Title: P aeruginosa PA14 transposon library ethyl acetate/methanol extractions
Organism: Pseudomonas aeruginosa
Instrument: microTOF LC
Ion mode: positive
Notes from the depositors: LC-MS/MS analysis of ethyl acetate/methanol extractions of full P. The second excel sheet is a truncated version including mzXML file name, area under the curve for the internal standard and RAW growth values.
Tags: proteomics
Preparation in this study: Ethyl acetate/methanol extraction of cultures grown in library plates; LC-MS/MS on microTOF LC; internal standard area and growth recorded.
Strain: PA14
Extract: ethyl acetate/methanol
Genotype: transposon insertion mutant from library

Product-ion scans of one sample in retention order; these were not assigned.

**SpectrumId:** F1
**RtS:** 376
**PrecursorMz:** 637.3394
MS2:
581.2452 (1000)
337.0237 (772)
393.0858 (563)
582.2411 (406)
525.1794 (330)
83.0499 (186)
147.1201 (183)
338.0265 (154)
526.1834 (130)
394.0850 (129)
314.2092 (64)
469.1136 (63)
239.0485 (58)
227.0541 (52)

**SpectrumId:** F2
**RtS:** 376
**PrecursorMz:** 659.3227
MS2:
551.3259 (1000)
439.1851 (776)
495.2670 (711)
470.9316 (645)
383.1493 (487)
564.7803 (448)
389.2424 (421)
417.2557 (421)
379.3343 (368)
521.2559 (355)
583.2419 (316)
289.0100 (303)
376.2372 (303)
305.0131 (276)

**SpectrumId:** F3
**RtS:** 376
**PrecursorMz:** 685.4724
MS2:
402.2641 (1000)
383.2798 (857)
213.0092 (771)
343.2546 (771)
356.2950 (743)
301.2511 (714)
552.3210 (685)
681.3103 (457)

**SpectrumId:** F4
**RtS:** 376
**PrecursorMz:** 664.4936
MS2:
495.2673 (1000)
551.3229 (580)
383.1449 (515)
439.2048 (472)
607.3929 (408)
496.2721 (255)
440.2013 (236)
251.0540 (178)
532.3152 (178)
661.2646 (147)
147.1166 (132)
579.7683 (129)
608.4018 (114)
552.3347 (110)

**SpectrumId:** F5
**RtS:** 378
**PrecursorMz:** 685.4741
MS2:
217.1312 (1000)
367.2538 (865)
254.1449 (784)
565.4769 (703)
177.1616 (676)
286.1886 (676)
381.3105 (676)
221.1127 (567)
403.2359 (541)
552.3345 (541)

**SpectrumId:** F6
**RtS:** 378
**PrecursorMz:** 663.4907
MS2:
495.2669 (1000)
551.3325 (676)
439.2013 (351)
383.1416 (283)
496.2595 (254)
607.3873 (224)
552.3282 (195)
608.3903 (127)
497.2718 (114)
327.0793 (105)
440.2143 (92)
599.2196 (88)
384.1522 (77)
553.3347 (75)

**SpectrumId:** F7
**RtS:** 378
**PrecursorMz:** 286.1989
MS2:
186.0566 (1000)
175.0588 (696)
200.0707 (277)
188.0710 (272)
273.2166 (253)
146.0615 (226)
134.0094 (203)
187.0520 (184)
147.0698 (157)
272.2006 (157)
130.0692 (143)
174.0534 (134)
189.0798 (115)
202.0786 (115)

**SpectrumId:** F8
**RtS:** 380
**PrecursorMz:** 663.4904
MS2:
495.2655 (1000)
439.1999 (549)
551.3280 (449)
383.1430 (329)
607.3881 (256)
496.2678 (233)
552.3303 (211)
440.1999 (137)
327.0829 (104)
553.3326 (86)
384.1427 (70)
608.3909 (69)
307.0983 (44)
497.2723 (43)

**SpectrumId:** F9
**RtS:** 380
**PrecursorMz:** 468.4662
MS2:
368.3524 (1000)
311.2942 (536)
369.3505 (256)
394.3647 (165)
102.0943 (141)
328.3247 (120)
312.2954 (99)
447.2529 (91)
85.0658 (88)
175.0556 (88)
466.3179 (83)
243.1407 (80)
81.0696 (67)
323.1868 (59)

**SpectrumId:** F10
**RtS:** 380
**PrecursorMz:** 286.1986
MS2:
186.0554 (1000)
175.0671 (510)
147.0716 (308)
188.0718 (234)
174.0570 (220)
146.0620 (182)
201.0788 (133)
187.0613 (122)
224.0989 (122)
226.1263 (122)
169.0863 (119)
246.1914 (108)
93.0637 (94)
200.0678 (91)

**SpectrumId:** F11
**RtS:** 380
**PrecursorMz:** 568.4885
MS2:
368.3528 (1000)
311.2974 (248)
313.2159 (110)
369.3475 (93)
163.1472 (85)
285.1762 (83)
312.3029 (83)
328.3217 (83)
394.3688 (83)
137.0368 (74)
294.0622 (74)
369.4561 (74)
240.2275 (68)
278.2867 (66)

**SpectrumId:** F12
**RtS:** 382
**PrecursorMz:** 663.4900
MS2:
495.2645 (1000)
551.3311 (788)
439.2052 (520)
496.2716 (305)
383.1377 (302)
552.3324 (251)
607.3882 (217)
497.2713 (94)
440.2029 (87)
327.0840 (76)
553.3370 (60)
608.4016 (57)
609.3861 (43)
251.0511 (42)

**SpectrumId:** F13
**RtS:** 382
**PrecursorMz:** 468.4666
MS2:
368.3513 (1000)
311.2937 (533)
369.3515 (269)
328.3293 (170)
312.2993 (162)
202.1835 (107)
337.1074 (96)
123.1180 (82)
128.1145 (80)
107.0890 (74)
286.3298 (74)
412.3759 (69)
329.2891 (60)
414.3586 (60)

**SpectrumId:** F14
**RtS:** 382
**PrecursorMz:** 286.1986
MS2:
186.0581 (1000)
175.0655 (631)
187.0600 (346)
202.0929 (219)
188.0756 (186)
146.0590 (150)
172.0835 (134)
176.0630 (121)
149.1339 (108)
201.0767 (88)
203.0952 (88)
273.2156 (85)
190.8110 (82)
185.1311 (78)

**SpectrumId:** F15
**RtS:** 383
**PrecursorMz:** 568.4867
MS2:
368.3520 (1000)
311.2938 (576)
369.3611 (422)
123.1320 (120)
286.1681 (92)
394.3608 (90)
294.1151 (85)
276.1225 (80)
149.1027 (73)
295.0668 (68)
189.0279 (64)
220.1856 (64)
109.1034 (59)
229.1850 (59)

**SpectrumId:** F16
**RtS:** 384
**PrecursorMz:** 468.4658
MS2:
368.3527 (1000)
311.2946 (786)
328.3154 (230)
369.3553 (180)
312.3004 (127)
85.0634 (108)
102.0963 (103)
109.0968 (101)
115.0406 (101)
412.3811 (101)
313.3070 (85)
438.8157 (82)
411.2119 (79)
341.2982 (74)

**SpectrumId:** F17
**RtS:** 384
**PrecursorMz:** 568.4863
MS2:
368.3513 (1000)
311.2989 (432)
294.0628 (249)
369.3589 (170)
328.3299 (137)
102.0929 (125)
265.2657 (92)
395.2144 (82)
285.2416 (78)
326.2544 (72)
312.1911 (65)
195.1763 (59)
305.2812 (59)
223.2131 (57)

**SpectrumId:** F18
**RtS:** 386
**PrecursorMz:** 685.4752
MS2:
327.2216 (1000)
648.5150 (563)
152.0116 (438)
150.1080 (387)
497.2802 (363)
314.3563 (350)
354.3848 (350)
368.3544 (350)
123.1282 (337)
186.0945 (337)
495.2640 (337)
141.0349 (325)
384.2709 (312)
476.3556 (312)

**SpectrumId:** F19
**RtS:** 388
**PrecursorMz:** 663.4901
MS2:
495.2646 (1000)
551.3266 (731)
439.2059 (531)
607.3905 (310)
496.2657 (294)
383.1401 (282)
552.3337 (282)
440.2085 (170)
327.0763 (143)
497.2753 (105)
608.3895 (97)
384.1483 (87)
307.1066 (51)
553.3296 (39)

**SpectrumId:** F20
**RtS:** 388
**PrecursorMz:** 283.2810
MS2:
226.1037 (1000)
135.1153 (245)
69.0741 (200)
95.0854 (185)
186.0538 (185)
79.0567 (175)
115.0679 (165)
91.0582 (160)
132.0471 (160)
266.1421 (160)
109.1034 (155)
169.0867 (155)
122.0699 (130)
163.1363 (130)

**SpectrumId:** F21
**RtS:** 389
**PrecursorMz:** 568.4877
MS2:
368.3512 (1000)
294.0643 (411)
284.2938 (363)
311.2979 (348)
312.3016 (274)
369.3540 (259)
270.1814 (182)
137.1341 (159)
266.2606 (152)
487.3677 (137)
153.1299 (126)
177.1622 (126)
248.2430 (126)
195.1762 (115)

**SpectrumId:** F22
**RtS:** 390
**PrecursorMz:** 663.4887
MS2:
495.2656 (1000)
439.2029 (727)
551.3309 (700)
383.1401 (438)
496.2690 (341)
607.3910 (301)
552.3322 (237)
440.2142 (130)
608.3953 (127)
327.0862 (93)
384.1415 (67)
497.2732 (59)
363.1715 (54)
307.1179 (50)

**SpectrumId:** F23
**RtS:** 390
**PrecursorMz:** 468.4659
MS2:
368.3549 (1000)
311.3011 (548)
369.3524 (284)
328.3201 (270)
312.2888 (104)
163.1481 (92)
149.1343 (82)
329.3186 (80)
314.1154 (74)
95.0919 (67)
102.0930 (61)
205.1951 (59)
111.1236 (55)
375.2510 (53)

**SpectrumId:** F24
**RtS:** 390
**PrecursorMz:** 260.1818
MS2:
175.0632 (1000)
188.0745 (667)
146.0602 (404)
149.1343 (303)
186.0608 (212)

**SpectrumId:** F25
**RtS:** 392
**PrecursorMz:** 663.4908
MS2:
495.2652 (1000)
551.3286 (435)
439.2069 (422)
496.2722 (287)
383.1383 (232)
607.3895 (188)
552.3353 (146)
327.0804 (106)
440.2073 (90)
608.3976 (65)
497.2724 (58)
384.1516 (48)
441.2061 (33)
307.1090 (30)

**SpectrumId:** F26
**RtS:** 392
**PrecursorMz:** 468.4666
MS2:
311.2969 (1000)
368.3553 (795)
369.3575 (458)
328.3225 (277)
370.3499 (184)
312.3069 (176)
102.0963 (141)
171.0067 (98)
81.0698 (86)
254.1357 (86)
329.3239 (86)
191.1898 (84)
448.4006 (84)
212.1271 (78)

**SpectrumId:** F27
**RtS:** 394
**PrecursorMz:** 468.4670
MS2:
368.3539 (1000)
311.2946 (468)
312.2930 (217)
328.3283 (208)
369.3643 (157)
365.2175 (96)
213.0933 (81)
102.0897 (78)
316.1106 (78)
172.1241 (72)
210.0986 (67)
333.0351 (67)
425.2624 (67)
370.3759 (65)

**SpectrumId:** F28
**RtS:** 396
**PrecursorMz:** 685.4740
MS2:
609.3901 (1000)
354.3495 (677)
659.4367 (600)
289.2057 (569)
553.3513 (569)
93.0700 (554)
552.3337 (538)
497.2626 (492)
434.2343 (461)
495.3074 (461)
109.1034 (446)
242.0392 (446)
353.2585 (446)
439.2160 (415)

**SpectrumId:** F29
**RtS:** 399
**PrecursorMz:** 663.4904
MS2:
495.2664 (1000)
551.3289 (565)
439.2026 (445)
383.1382 (249)
552.3269 (219)
496.2684 (209)
607.3923 (206)
440.2077 (141)
608.3942 (72)
327.0797 (72)
384.1433 (52)
497.2819 (41)
553.3262 (28)
307.1053 (25)

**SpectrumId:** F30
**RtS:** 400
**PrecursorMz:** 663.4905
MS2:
495.2671 (1000)
551.3295 (638)
439.2030 (628)
383.1393 (388)
496.2677 (265)
607.3926 (228)
440.2047 (182)
552.3331 (177)
327.0791 (146)
608.3948 (84)
384.1431 (74)
497.2685 (46)
553.3342 (30)
307.1050 (29)

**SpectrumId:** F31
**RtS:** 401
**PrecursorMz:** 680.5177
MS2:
495.2650 (1000)
551.3323 (735)
607.3880 (664)
439.2041 (480)
608.3895 (421)
383.1454 (368)
552.3321 (296)
663.4485 (269)
496.2826 (192)
664.4482 (156)
440.2087 (132)
327.0746 (119)
314.2213 (67)
498.2767 (63)

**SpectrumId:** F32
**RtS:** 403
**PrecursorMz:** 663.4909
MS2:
495.2676 (1000)
551.3293 (672)
439.2043 (544)
383.1407 (352)
607.3903 (286)
496.2691 (286)
552.3318 (223)
440.2090 (162)
608.3961 (101)
384.1422 (91)
327.0805 (77)
553.3380 (57)
307.1104 (36)
497.2695 (28)

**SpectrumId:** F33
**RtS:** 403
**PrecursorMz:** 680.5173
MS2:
495.2701 (1000)
551.3266 (948)
439.2010 (807)
607.3933 (722)
608.4042 (317)
663.4612 (299)
383.1460 (242)
552.3285 (242)
384.1386 (175)
496.2725 (167)
440.2037 (150)
665.4731 (150)
664.4631 (134)
327.0763 (72)

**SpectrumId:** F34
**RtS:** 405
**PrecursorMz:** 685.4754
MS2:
496.2643 (1000)
608.3785 (907)
497.2780 (893)
495.2691 (733)
552.3210 (666)
440.2020 (547)
439.1970 (480)
144.0792 (453)
551.3432 (440)
664.4552 (440)
656.0209 (426)
609.3885 (400)
226.9519 (373)
584.7070 (373)

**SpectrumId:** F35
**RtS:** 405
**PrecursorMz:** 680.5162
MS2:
551.3341 (1000)
607.3932 (980)
495.2649 (866)
439.2068 (656)
496.2752 (423)
608.3961 (319)
383.1450 (304)
553.3238 (188)
663.4585 (183)
552.3146 (158)
631.9059 (116)
497.2783 (106)
307.1104 (94)
327.0838 (89)

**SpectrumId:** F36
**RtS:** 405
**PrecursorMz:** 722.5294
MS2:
685.4385 (1000)
495.2630 (187)
686.4418 (184)
551.3276 (183)
439.2049 (141)
607.3991 (129)
552.3262 (126)
608.3896 (115)
440.1920 (73)
383.1437 (67)
663.4637 (57)
664.4612 (53)
496.2746 (47)
655.4333 (43)

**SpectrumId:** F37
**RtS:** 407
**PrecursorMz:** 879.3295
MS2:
471.1077 (1000)
473.1014 (447)
472.1109 (255)
217.1123 (186)
172.1195 (169)
474.1093 (69)
116.0563 (64)
324.7251 (54)
469.8274 (53)
526.4220 (40)
343.8820 (37)
174.1170 (36)
475.1044 (36)
213.1217 (33)

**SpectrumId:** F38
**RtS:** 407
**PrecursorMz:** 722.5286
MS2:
685.4374 (1000)
495.2638 (384)
551.3292 (279)
607.3935 (158)
686.4301 (123)
608.3820 (109)
439.1988 (102)
383.1354 (50)
415.7873 (50)
664.4637 (49)
663.4543 (45)
703.4364 (41)
496.2812 (40)
497.2997 (40)

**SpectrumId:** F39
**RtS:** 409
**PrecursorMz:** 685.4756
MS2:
665.4703 (1000)
498.2765 (830)
553.3347 (830)
496.2633 (808)
625.9591 (787)
608.3904 (766)
683.5664 (638)

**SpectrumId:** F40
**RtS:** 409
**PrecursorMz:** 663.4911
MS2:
495.2669 (1000)
551.3300 (694)
439.2033 (487)
607.3912 (267)
496.2710 (262)
383.1419 (208)
552.3356 (169)
440.2047 (118)
608.3967 (112)
327.0817 (66)
384.1481 (51)
497.2758 (38)
363.1709 (34)
553.3395 (34)

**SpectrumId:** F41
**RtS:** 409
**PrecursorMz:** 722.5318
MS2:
685.4413 (1000)
495.2668 (597)
551.3293 (325)
607.3830 (281)
439.2075 (239)
496.2666 (208)
663.4634 (118)
608.3931 (116)
553.3389 (104)
383.1489 (90)
686.4403 (64)
609.3900 (60)
251.0471 (52)
151.1409 (48)

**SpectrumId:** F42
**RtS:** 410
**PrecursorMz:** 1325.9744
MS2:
663.4525 (1000)
664.4578 (368)
607.3919 (361)
551.3245 (193)
608.3948 (124)
665.4631 (63)
552.3292 (52)
495.2646 (46)
609.3978 (32)

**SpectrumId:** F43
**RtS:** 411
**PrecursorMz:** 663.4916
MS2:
495.2666 (1000)
551.3278 (874)
439.2036 (716)
383.1423 (474)
607.3893 (364)
552.3337 (318)
496.2687 (315)
440.2072 (182)
608.3920 (163)
327.0822 (101)
384.1423 (69)
497.2765 (62)
553.3296 (55)
441.2124 (50)

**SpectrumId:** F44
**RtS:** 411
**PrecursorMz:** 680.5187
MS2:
495.2678 (1000)
439.2056 (441)
607.3978 (377)
551.3303 (267)
663.4600 (243)
552.3343 (208)
496.2657 (187)
383.1471 (134)
608.4006 (91)
469.7018 (86)
609.4030 (72)
525.1345 (67)
553.3355 (67)
575.8314 (64)

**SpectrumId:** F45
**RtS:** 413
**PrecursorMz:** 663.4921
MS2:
495.2662 (1000)
439.2037 (617)
551.3276 (566)
607.3906 (248)
383.1404 (238)
496.2697 (226)
552.3301 (178)
440.2070 (135)
608.3907 (89)
384.1457 (49)
327.0832 (41)
497.2721 (38)
553.3347 (31)
147.1186 (29)

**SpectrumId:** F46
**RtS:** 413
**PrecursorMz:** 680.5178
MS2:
495.2668 (1000)
551.3293 (748)
607.3903 (573)
439.2024 (514)
552.3333 (312)
496.2687 (299)
608.3899 (189)
663.4620 (173)
440.2117 (142)
383.1434 (128)
497.2695 (104)
664.4449 (104)
307.1125 (88)
251.0555 (67)

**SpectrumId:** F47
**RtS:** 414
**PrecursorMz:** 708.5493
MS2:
607.3926 (1000)
495.2690 (843)
551.3224 (601)
663.4550 (494)
496.2616 (403)
608.3961 (381)
439.2021 (352)
664.4509 (170)
625.0175 (154)
609.4016 (132)
85.0658 (120)
311.3012 (101)
376.3239 (91)
383.1421 (82)

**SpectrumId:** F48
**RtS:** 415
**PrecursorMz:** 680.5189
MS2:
495.2681 (1000)
551.3255 (667)
607.3874 (620)
439.2024 (442)
663.4559 (350)
496.2670 (327)
608.3937 (253)
440.2099 (231)
552.3300 (180)
383.1420 (172)
497.2705 (108)
251.0456 (83)
553.3531 (79)
327.0746 (70)

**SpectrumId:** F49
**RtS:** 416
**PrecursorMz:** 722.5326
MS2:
685.4345 (1000)
495.2667 (585)
607.3867 (331)
551.3259 (284)
439.2015 (198)
686.4425 (162)
663.4471 (112)
552.3296 (102)
496.2687 (87)
608.3948 (79)
440.2071 (70)
383.1338 (61)
683.2200 (61)
684.2269 (50)

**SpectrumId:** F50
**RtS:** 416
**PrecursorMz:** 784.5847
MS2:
122.0998 (1000)
124.0912 (156)
123.0972 (145)
439.2020 (113)
495.2596 (97)
551.3217 (73)
125.0950 (61)
393.4036 (59)
496.2415 (48)
440.1910 (46)
138.0909 (44)
525.3389 (44)
607.3830 (44)
663.4355 (44)

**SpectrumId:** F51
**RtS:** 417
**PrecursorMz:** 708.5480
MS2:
495.2672 (1000)
607.3925 (617)
551.3229 (478)
664.4621 (365)
496.2635 (323)
608.3942 (282)
383.1451 (271)
439.2090 (233)
552.3319 (180)
663.4615 (173)
700.5675 (120)
666.4761 (117)
610.3336 (105)
550.4974 (90)

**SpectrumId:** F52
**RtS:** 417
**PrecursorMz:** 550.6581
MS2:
298.3517 (1000)
341.3681 (592)
299.3561 (506)
434.3532 (358)
548.6147 (346)
296.3267 (333)
417.0868 (284)
382.2575 (272)

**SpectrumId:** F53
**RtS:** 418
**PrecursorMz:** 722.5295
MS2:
685.4384 (1000)
683.2377 (372)
495.2704 (316)
551.3330 (315)
608.3868 (287)
607.3934 (268)
439.2000 (216)
663.4367 (155)
684.2362 (138)
383.1441 (137)
686.4319 (112)
664.4490 (106)
496.2702 (96)
552.3282 (96)

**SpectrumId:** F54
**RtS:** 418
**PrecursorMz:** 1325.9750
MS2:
663.4555 (1000)
664.4562 (391)
607.3908 (270)
551.3264 (117)
608.3922 (105)
665.4611 (64)
552.3340 (36)
609.3908 (22)

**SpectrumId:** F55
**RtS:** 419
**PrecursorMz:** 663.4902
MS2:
495.2657 (1000)
551.3275 (751)
439.2036 (520)
496.2698 (339)
607.3871 (307)
383.1423 (291)
552.3325 (229)
440.2098 (126)
327.0792 (124)
608.3918 (78)
384.1471 (69)
497.2690 (43)
553.3353 (39)
363.1710 (27)

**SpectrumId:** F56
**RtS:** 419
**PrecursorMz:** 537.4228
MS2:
495.3038 (1000)
165.0905 (356)
370.2299 (301)
534.6370 (274)
496.2998 (260)

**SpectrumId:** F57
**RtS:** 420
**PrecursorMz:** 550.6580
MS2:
270.1807 (1000)
298.3480 (912)
531.4041 (882)
413.2684 (853)
299.3735 (794)
507.3223 (706)

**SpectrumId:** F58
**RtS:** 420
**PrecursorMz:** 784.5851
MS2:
122.1002 (1000)
123.0943 (320)
551.3315 (123)
413.2625 (111)
393.2843 (102)
495.2689 (102)
506.2605 (90)
124.0881 (78)
663.5336 (78)
127.0774 (76)
358.4036 (76)
344.2001 (71)
330.2258 (66)
251.1262 (64)

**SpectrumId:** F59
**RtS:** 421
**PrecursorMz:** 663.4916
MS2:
495.2637 (1000)
551.3249 (585)
439.2017 (476)
383.1392 (247)
607.3887 (209)
496.2652 (185)
552.3286 (165)
440.2062 (160)
327.0794 (108)
608.3951 (81)
553.3331 (53)
384.1446 (52)
251.0492 (38)
497.2743 (25)

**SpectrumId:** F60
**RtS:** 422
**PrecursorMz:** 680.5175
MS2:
495.2654 (1000)
551.3273 (817)
607.3861 (637)
439.2055 (327)
496.2614 (233)
552.3271 (215)
440.2024 (175)
383.1403 (136)
608.3974 (132)
363.1592 (119)
307.1090 (81)
609.4199 (60)
553.3160 (58)
664.4501 (51)

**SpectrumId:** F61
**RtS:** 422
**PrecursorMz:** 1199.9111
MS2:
537.3933 (1000)
538.3961 (299)
685.4318 (188)
539.3930 (94)
686.4385 (64)
540.3946 (22)

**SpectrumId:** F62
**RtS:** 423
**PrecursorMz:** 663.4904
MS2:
495.2675 (1000)
439.2050 (613)
551.3298 (529)
383.1412 (348)
496.2718 (282)
607.3921 (241)
552.3344 (185)
440.2079 (141)
327.0791 (88)
384.1497 (85)
608.3981 (82)
307.1093 (61)
497.2798 (36)
441.2074 (25)

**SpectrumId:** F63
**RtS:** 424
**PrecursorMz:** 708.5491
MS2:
495.2666 (1000)
551.3203 (623)
607.3862 (503)
663.4496 (421)
439.2067 (399)
608.3916 (325)
496.2679 (208)
664.4618 (194)
440.2031 (172)
671.2076 (126)
552.3285 (109)
376.3121 (96)
376.8068 (96)
383.1413 (90)

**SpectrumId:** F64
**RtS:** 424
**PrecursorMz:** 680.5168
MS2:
495.2639 (1000)
607.3936 (799)
551.3282 (721)
439.2047 (548)
608.3922 (259)
552.3327 (253)
663.4557 (236)
496.2664 (224)
383.1497 (105)
308.2056 (103)
440.2071 (96)
307.0988 (68)
608.6505 (68)
322.3170 (64)

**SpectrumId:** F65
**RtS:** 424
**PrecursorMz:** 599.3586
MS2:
175.1655 (1000)
376.3492 (1000)
283.2532 (875)
382.3825 (782)
260.1656 (719)
506.3043 (688)
596.5776 (656)
328.1794 (625)
397.3708 (625)
338.2314 (594)

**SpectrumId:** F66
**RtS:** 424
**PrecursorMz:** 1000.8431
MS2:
495.2668 (1000)
663.4536 (970)
607.3892 (966)
551.3267 (657)
664.4568 (504)
608.3929 (307)
496.2699 (239)
552.3359 (215)
439.1995 (202)
497.2699 (126)
609.4006 (110)
665.4625 (51)
553.3391 (45)
777.5986 (39)

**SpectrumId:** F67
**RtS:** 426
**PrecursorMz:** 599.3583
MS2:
116.1167 (1000)
597.3016 (943)
316.1347 (829)
286.1797 (629)
466.2294 (629)
460.4671 (600)
495.1814 (600)
491.2604 (571)
596.5739 (571)
260.1808 (514)

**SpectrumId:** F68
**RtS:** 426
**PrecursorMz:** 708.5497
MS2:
495.2628 (1000)
551.3285 (774)
607.3949 (672)
439.2003 (464)
663.4450 (330)
608.3889 (297)
496.2704 (274)
552.3305 (231)
664.4481 (211)
383.1421 (208)
553.3265 (188)
327.0772 (142)
609.3994 (129)
497.2750 (114)

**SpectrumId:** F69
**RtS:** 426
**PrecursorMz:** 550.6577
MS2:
298.3480 (1000)
511.2910 (413)
299.3420 (302)
529.3079 (270)
259.2422 (254)
296.3281 (190)
212.1091 (175)
501.0280 (175)
279.2779 (159)
547.3790 (159)
508.2874 (151)
547.7220 (151)
509.3251 (135)

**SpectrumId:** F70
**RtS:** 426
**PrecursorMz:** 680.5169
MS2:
495.2691 (1000)
551.3256 (644)
607.3934 (622)
439.2032 (515)
496.2730 (418)
609.4073 (202)
608.3964 (184)
383.1460 (177)
553.3400 (177)
552.3340 (172)
663.4719 (154)
440.1973 (124)
296.1964 (92)
449.9147 (85)

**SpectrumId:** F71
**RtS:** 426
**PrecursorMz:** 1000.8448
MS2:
495.2663 (1000)
607.3934 (995)
663.4530 (949)
551.3285 (751)
552.3317 (511)
664.4545 (445)
608.3926 (436)
496.2665 (246)
439.2030 (166)
665.4668 (155)
609.3893 (92)
497.2789 (85)
553.3431 (79)
548.5555 (59)

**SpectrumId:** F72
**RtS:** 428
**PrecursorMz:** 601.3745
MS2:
599.3206 (1000)
169.1034 (110)
173.1555 (106)
599.5164 (103)
471.4590 (99)
521.8983 (95)
537.3880 (91)
545.3517 (91)
295.1437 (87)

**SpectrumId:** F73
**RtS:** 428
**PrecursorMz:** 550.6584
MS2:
298.3467 (1000)
509.3112 (720)
300.3568 (255)
492.7863 (204)
134.1059 (172)
238.2074 (166)
509.5673 (147)
299.3264 (140)
510.3231 (140)
117.0869 (127)
548.8403 (127)
549.1240 (127)
547.3630 (121)
548.6263 (102)

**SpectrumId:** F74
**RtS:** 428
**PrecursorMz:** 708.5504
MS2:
495.2638 (1000)
551.3253 (622)
663.4590 (364)
607.3884 (359)
439.2079 (327)
552.3309 (286)
608.4007 (247)
664.4545 (148)
440.2091 (146)
288.1881 (140)
496.2737 (118)
327.0802 (112)
609.4109 (112)
497.2861 (105)

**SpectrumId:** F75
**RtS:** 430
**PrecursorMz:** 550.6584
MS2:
298.3503 (1000)
509.3184 (269)
299.3580 (211)
367.7065 (180)
510.3131 (164)
296.3486 (152)
239.0831 (137)
448.2782 (121)
306.1610 (105)
382.2825 (105)
364.1949 (102)
428.3434 (102)
510.1259 (102)
300.3560 (98)

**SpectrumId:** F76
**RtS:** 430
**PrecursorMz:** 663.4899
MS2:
495.2641 (1000)
551.3268 (982)
439.2052 (648)
607.4016 (324)
496.2673 (289)
383.1393 (286)
258.1441 (136)
255.2439 (116)
497.2699 (116)
327.0781 (111)
311.2939 (108)
161.9771 (101)
272.1915 (75)
661.4779 (68)

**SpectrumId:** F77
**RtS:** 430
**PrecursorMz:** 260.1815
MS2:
147.0703 (1000)
175.0605 (1000)
189.0714 (406)
134.0686 (248)

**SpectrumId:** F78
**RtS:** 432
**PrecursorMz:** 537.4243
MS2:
535.3986 (1000)
369.2051 (616)
140.1514 (372)
279.1577 (337)
223.1374 (314)
95.0856 (302)
492.3345 (232)
520.4296 (232)

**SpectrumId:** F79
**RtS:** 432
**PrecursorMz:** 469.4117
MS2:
172.1220 (1000)
312.2959 (400)
466.4256 (372)
88.0787 (333)
311.2957 (295)
439.3562 (257)
381.4372 (248)
91.0705 (238)
195.1233 (238)
382.3465 (219)
397.3342 (219)
270.2554 (190)
429.3179 (181)

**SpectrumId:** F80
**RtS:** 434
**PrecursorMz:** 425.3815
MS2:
423.3271 (1000)
407.2988 (99)
391.2717 (93)
353.1882 (91)
408.2989 (85)
353.2960 (79)
422.3552 (73)
216.0915 (72)
138.0992 (64)
365.2519 (62)
393.2795 (62)
181.0611 (58)
165.1653 (56)
215.1837 (56)

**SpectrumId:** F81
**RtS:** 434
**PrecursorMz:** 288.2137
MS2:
286.1822 (1000)
186.0570 (591)
175.0654 (573)
190.0817 (205)
188.0694 (175)
187.0592 (120)
146.0629 (110)
176.0701 (103)
202.0937 (94)
171.1323 (74)
285.3180 (74)
168.0860 (67)
214.0911 (62)
275.1395 (55)

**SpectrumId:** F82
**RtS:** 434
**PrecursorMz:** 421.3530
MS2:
407.2902 (1000)
330.2163 (736)
149.0099 (625)
253.2636 (514)
85.9977 (486)
377.2520 (458)
419.3243 (431)
421.3502 (403)
363.3096 (389)
297.2508 (375)
351.2981 (375)
403.2773 (375)
365.2560 (361)
210.0628 (319)

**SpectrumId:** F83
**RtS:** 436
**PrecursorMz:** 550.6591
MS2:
298.3482 (1000)
299.3590 (178)
339.2885 (105)
465.3902 (105)
431.3319 (93)
296.3390 (77)
297.3493 (77)
389.2242 (52)

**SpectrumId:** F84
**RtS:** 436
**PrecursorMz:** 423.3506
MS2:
407.3013 (1000)
393.2758 (285)
421.3441 (285)
351.2379 (246)
391.2844 (207)
97.1037 (179)
377.2538 (156)
408.2934 (156)
409.2993 (145)
333.1877 (134)
366.2611 (123)
321.1521 (117)
217.1701 (112)
213.1314 (106)

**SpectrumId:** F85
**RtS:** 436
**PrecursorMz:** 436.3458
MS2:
420.2874 (1000)
379.2495 (456)
434.4457 (418)
351.2499 (405)
380.2705 (380)
421.2932 (380)
279.2033 (354)
352.2421 (317)
238.1685 (304)
382.2718 (266)
434.3391 (266)
381.2630 (253)
321.1635 (240)
329.1628 (240)

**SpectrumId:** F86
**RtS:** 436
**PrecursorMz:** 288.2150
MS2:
286.1830 (1000)
186.0590 (996)
175.0655 (700)
188.0764 (344)
147.0711 (326)
189.0777 (228)
146.0632 (163)
214.0815 (159)
172.0840 (146)
176.0658 (133)
249.1517 (129)
160.0368 (120)
159.0787 (107)
115.0546 (90)

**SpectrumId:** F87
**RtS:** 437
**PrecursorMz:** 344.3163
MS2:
328.2729 (1000)
329.2682 (986)
231.1680 (611)
176.8913 (555)
177.1033 (458)
258.1862 (347)
259.2011 (347)
330.2910 (347)
332.2808 (347)
230.1516 (306)
314.1884 (306)
342.4186 (292)
340.3930 (278)
315.2852 (264)

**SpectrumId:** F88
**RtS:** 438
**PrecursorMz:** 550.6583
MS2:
298.3526 (1000)
283.1779 (336)
296.3267 (336)
299.3516 (328)
406.8154 (227)
442.9098 (211)
286.1675 (203)
247.2427 (180)
548.6057 (172)
509.3488 (164)
511.3935 (156)

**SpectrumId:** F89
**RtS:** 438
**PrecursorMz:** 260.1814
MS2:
175.0621 (1000)
147.0699 (658)
159.0699 (646)
198.0894 (430)
160.0925 (392)
214.1178 (380)
186.0685 (367)
158.0987 (354)
258.1882 (329)
201.1151 (278)
146.0650 (253)
168.0932 (241)

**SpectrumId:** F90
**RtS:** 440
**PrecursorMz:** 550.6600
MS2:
298.3499 (1000)
390.6772 (407)
286.1888 (372)
155.9422 (361)
151.1405 (302)
549.0173 (279)
150.1392 (256)
313.1931 (233)
331.1761 (233)
415.4349 (233)
287.1384 (221)

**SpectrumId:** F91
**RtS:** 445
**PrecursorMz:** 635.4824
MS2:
347.1762 (1000)
556.3475 (933)
510.3152 (711)
323.8532 (622)
459.3186 (600)
409.3407 (555)
511.3324 (511)
612.4006 (511)
416.3079 (467)
631.4265 (467)
